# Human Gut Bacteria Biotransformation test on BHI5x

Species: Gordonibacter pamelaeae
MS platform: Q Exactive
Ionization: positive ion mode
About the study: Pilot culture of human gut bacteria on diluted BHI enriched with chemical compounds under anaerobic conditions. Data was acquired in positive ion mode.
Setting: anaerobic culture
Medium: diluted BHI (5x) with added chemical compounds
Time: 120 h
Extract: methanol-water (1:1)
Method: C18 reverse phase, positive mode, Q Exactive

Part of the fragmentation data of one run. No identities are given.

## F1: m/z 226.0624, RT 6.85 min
<15%:
84.9598 114.9563 115.9639 117.9801 143.9594 143.9968 162.0077
15-50%:
161.9453 161.9700
>50%:
226.0627

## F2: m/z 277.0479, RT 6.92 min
<15%:
56.0266 91.8892 250.0392 269.1043
>50%:
277.0491

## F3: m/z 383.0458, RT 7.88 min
<15%:
360.0300
15-50%:
178.9790 194.9744 196.9901 219.9820 240.9793 314.0241 342.0182
>50%:
120.0571 222.9693

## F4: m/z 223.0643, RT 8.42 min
<15%:
112.9670 140.9623 149.0239 158.9715 197.0653 209.0113
15-50%:
181.9870
>50%:
176.9808 199.9967 223.0640

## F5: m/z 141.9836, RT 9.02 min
<15%:
59.9308 86.0037 87.0017 99.1003 101.0032 109.0202 141.9845
15-50%:
100.9568 113.1075
>50%:
118.9675

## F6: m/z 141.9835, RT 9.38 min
<15%:
59.9309 70.0659 76.9988 86.0040 87.0020 98.0138 113.1079 141.9839
15-50%:
100.9570
>50%:
118.9675

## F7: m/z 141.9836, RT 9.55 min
<15%:
59.9309 70.0657 76.9986 86.0038 87.0018 98.0132 113.1076 141.9836
15-50%:
100.9570
>50%:
118.9675

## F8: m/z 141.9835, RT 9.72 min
<15%:
59.9308 86.0039 98.0135 101.0036 113.1075 128.9636 141.9838
15-50%:
100.9570
>50%:
118.9676

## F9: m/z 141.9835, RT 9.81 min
<15%:
59.9308 70.0656 72.0812 86.0038 87.0016 125.1156 141.9834
15-50%:
100.9568 113.1081
>50%:
118.9676

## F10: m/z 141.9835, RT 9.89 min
<15%:
59.9308 86.0038 87.0013 98.0130 101.0594 113.1075 128.9631 141.9839
15-50%:
100.9569
>50%:
118.9675

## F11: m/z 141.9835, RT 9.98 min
<15%:
71.0688 76.9990 86.0036 87.0017 97.0845 113.1076 141.9835
15-50%:
59.9308 100.9570
>50%:
118.9675

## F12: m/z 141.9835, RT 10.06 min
<15%:
59.9308 70.0657 86.0037 97.0844 98.0129 101.0592 113.1071 141.9834
15-50%:
100.9568
>50%:
118.9675
